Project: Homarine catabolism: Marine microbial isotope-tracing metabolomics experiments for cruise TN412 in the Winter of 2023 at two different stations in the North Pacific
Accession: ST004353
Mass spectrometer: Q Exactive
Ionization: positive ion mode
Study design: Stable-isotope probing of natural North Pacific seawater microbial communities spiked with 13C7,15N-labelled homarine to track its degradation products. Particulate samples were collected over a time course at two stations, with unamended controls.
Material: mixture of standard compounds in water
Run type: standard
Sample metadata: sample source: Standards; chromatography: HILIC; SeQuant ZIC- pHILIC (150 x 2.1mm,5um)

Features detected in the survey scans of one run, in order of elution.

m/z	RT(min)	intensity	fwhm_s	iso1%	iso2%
112.076	2.14	2.5e4	8	-	-
110.060	2.16	4.2e4	5	-	-
343.296	2.17	6.0e4	38	-	-
138.091	2.17	5.2e4	5	-	-
515.315	2.17	5.0e4	15	-	-
230.140	2.17	3.2e4	37	-	-
103.095	2.17	2.4e4	30	-	-
110.097	2.19	8.3e4	98	-	-
619.362	2.19	7.5e4	12	42	-
193.002	2.19	5.0e4	22	-	-
561.266	2.19	5.0e4	21	-	-
766.279	2.19	4.6e4	9	-	-
731.463	2.19	2.8e4	9	-	-
93.045	2.19	2.8e4	89	-	-
208.170	2.19	2.7e4	7	-	-
500.295	2.19	2.6e4	7	-	-
181.026	2.20	5.8e4	5	-	-
73.077	2.22	3.4e4	81	-	-
686.405	2.22	2.8e4	7	-	-
536.325	2.23	1.2e5	15	17	-
555.308	2.23	3.4e4	16	-	-
262.144	2.23	3.1e4	6	-	-
227.269	2.23	2.4e4	6	-	-
96.081	2.25	9.0e4	43	-	-
727.386	2.25	6.2e4	10	-	-
664.420	2.25	6.0e4	11	-	-
359.135	2.25	2.9e4	5	-	-
245.095	2.26	3.3e4	39	-	-
444.271	2.26	3.1e4	6	-	-
104.037	2.26	2.8e4	8	-	-
424.264	2.26	2.5e4	20	-	-
92.058	2.26	2.5e4	11	-	-
310.310	2.26	2.4e4	27	-	-
308.134	2.28	1.1e5	6	-	-
290.123	2.28	1.1e5	5	-	-
243.088	2.28	1.0e5	6	-	-
103.087	2.28	8.0e4	10	-	-
230.248	2.28	7.2e4	17	-	-
306.181	2.28	5.8e4	5	-	-
353.192	2.28	5.0e4	4	-	-
112.421	2.28	4.1e4	9	-	-
225.135	2.28	3.2e4	6	-	-
244.264	2.28	3.1e4	20	-	-
265.104	2.28	2.6e4	36	-	-
318.155	2.28	2.6e4	16	-	-
202.180	2.28	2.5e4	16	-	-
151.097	2.30	1.1e5	6	-	-
91.030	2.30	9.9e4	178	-	-
315.301	2.30	8.1e4	12	-	-
381.187	2.30	7.3e4	6	-	-
256.166	2.30	6.5e4	19	-	-
165.114	2.30	6.2e4	7	-	-
211.108	2.30	4.9e4	5	-	-
116.071	2.30	4.8e4	65	-	-
384.358	2.30	4.5e4	39	-	-
130.086	2.30	4.4e4	21	-	-
206.140	2.30	4.2e4	8	-	-
204.123	2.30	3.9e4	5	-	-
132.102	2.30	3.6e4	12	-	-
225.123	2.30	3.3e4	13	-	-
160.097	2.30	3.2e4	11	-	-
186.222	2.30	3.0e4	33	-	-
191.111	2.30	2.7e4	12	-	-
318.118	2.31	1.4e5	8	-	-
261.121	2.31	8.2e4	5	-	-
329.280	2.31	6.0e4	25	-	-
316.285	2.31	5.6e4	6	-	-
423.183	2.31	4.3e4	20	-	-
315.158	2.31	2.9e4	7	-	-
332.186	2.31	2.6e4	15	-	-
228.123	2.33	8.1e4	18	-	-
394.189	2.33	2.7e4	16	-	-
89.080	2.33	2.5e4	22	-	-
142.086	2.34	1.7e5	6	-	-
154.086	2.34	4.2e4	6	-	-
119.090	2.36	6.9e4	50	-	-
143.040	2.36	5.0e4	32	-	-
112.050	2.36	4.5e4	7	-	-
226.211	2.36	3.2e4	11	-	-
222.112	2.36	2.8e4	14	-	-
330.264	2.36	2.5e4	15	-	-
445.165	2.37	1.3e5	37	18	-
112.087	2.37	9.2e4	14	-	-
101.071	2.37	8.4e4	9	-	-
87.092	2.37	4.8e4	8	-	-
142.123	2.39	3.2e4	79	-	-
147.080	2.39	3.0e4	20	-	-
172.153	2.39	2.9e4	17	-	-
125.071	2.40	1.7e5	16	-	-
186.124	2.40	2.3e4	10	-	-
204.087	2.42	1.5e5	10	-	-
109.076	2.42	4.5e4	28	-	-
234.918	2.42	3.4e4	25	-	-
212.033	2.43	9.6e4	50	-	-
166.975	2.43	6.5e4	16	-	-
213.094	2.43	4.7e4	73	-	-
362.984	2.43	4.0e4	6	-	-
249.145	2.43	3.8e4	10	-	-
215.077	2.43	3.7e4	51	-	-
166.050	2.43	3.4e4	10	-	-
